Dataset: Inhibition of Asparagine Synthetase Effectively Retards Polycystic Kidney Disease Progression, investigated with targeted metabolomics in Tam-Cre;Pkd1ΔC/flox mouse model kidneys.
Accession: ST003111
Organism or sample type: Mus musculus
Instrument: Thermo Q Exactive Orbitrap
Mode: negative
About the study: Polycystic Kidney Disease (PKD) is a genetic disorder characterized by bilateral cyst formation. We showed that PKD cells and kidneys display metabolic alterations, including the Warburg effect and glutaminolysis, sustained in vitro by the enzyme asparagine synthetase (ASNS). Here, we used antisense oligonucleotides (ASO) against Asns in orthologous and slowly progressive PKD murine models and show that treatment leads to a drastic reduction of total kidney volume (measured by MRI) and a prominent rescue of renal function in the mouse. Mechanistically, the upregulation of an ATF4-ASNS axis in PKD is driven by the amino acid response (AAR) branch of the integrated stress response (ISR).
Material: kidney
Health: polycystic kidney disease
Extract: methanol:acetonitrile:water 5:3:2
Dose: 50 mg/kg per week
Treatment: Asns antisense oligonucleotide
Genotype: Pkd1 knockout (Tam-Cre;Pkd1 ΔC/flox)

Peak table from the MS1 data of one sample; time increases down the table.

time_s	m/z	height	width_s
107	287.150	1.6e5	1
107	186.073	1.6e5	2
107	210.114	1.4e5	1
107	242.140	1.0e5	1
107	277.156	8.7e4	1
107	256.155	8.4e4	2
107	403.198	8.3e4	1
107	159.103	6.7e4	2
107	273.171	5.4e4	2
107	493.632	5.2e4	1
108	134.047	4.7e5	1
108	424.928	4.1e5	1
108	385.172	3.5e5	2
108	251.969	2.4e5	1
108	410.912	2.2e5	1
108	422.930	2.2e5	1
108	426.925	2.0e5	1
108	198.114	1.4e5	1
108	408.914	1.3e5	1
108	360.721	1.3e5	1
108	332.059	1.2e5	1
108	400.883	1.1e5	1
108	427.902	1.1e5	1
108	222.114	1.1e5	1
108	412.910	9.5e4	1
108	459.618	9.4e4	1
108	275.150	9.3e4	2
108	213.113	8.7e4	3
108	260.096	7.7e4	1
108	212.129	5.8e4	1
108	201.023	5.9e5	1
108	214.145	5.3e5	1
108	200.129	2.5e5	1
108	500.639	2.3e5	1
108	399.188	1.6e5	2
108	381.124	1.6e5	1
108	387.202	1.5e5	2
108	349.002	1.3e5	1
108	374.201	1.2e5	1
108	100.934	1.1e5	8
108	200.088	1.0e5	1
108	165.056	1.0e5	1
108	87.045	9.9e4	31
108	273.134	9.6e4	5
108	337.039	9.6e4	1
108	283.155	8.1e4	3
108	244.985	7.0e4	1
108	316.152	5.9e4	1
108	225.113	5.7e4	5
108	244.155	3.5e5	1
108	485.634	3.4e5	1
108	236.096	3.3e5	1
108	417.213	2.5e5	1
108	226.145	2.3e5	1
108	234.064	2.2e5	1
108	149.061	1.8e5	3
108	257.139	1.6e5	2
108	202.091	1.4e5	1
108	227.129	1.4e5	3
108	269.139	1.2e5	2
108	307.130	9.2e4	1
108	313.177	8.6e4	1
108	285.171	8.2e4	3
108	239.129	7.7e4	3
108	179.071	7.2e4	3
108	299.160	6.7e4	2
108	596.288	6.5e4	1
108	211.098	6.4e4	2
108	375.203	6.2e4	3
108	614.210	6.2e4	1
108	315.139	6.0e4	1
108	415.197	6.0e4	1
108	122.025	5.5e4	17
108	256.101	5.5e4	1
108	486.642	2.6e5	1
108	492.642	2.5e5	1
108	247.072	1.9e5	1
108	483.152	1.6e5	1
108	343.176	9.8e4	2
108	193.090	8.3e4	2
108	582.272	7.1e4	1
108	276.128	7.0e4	2
108	365.182	6.0e4	1
108	240.064	5.7e4	1
109	83.025	5.7e5	8
109	127.001	5.0e5	5
109	301.166	3.4e5	2
109	245.139	2.3e5	2
109	283.166	1.4e5	2
109	193.087	1.3e5	1
109	238.145	1.2e5	1
109	242.070	1.1e5	1
109	183.103	8.4e4	5
109	269.151	6.7e4	1
109	161.936	6.6e4	13
109	258.117	6.5e4	2
109	299.186	6.3e4	6
109	191.075	5.8e4	2
109	383.010	5.2e4	1
109	329.191	4.8e5	1
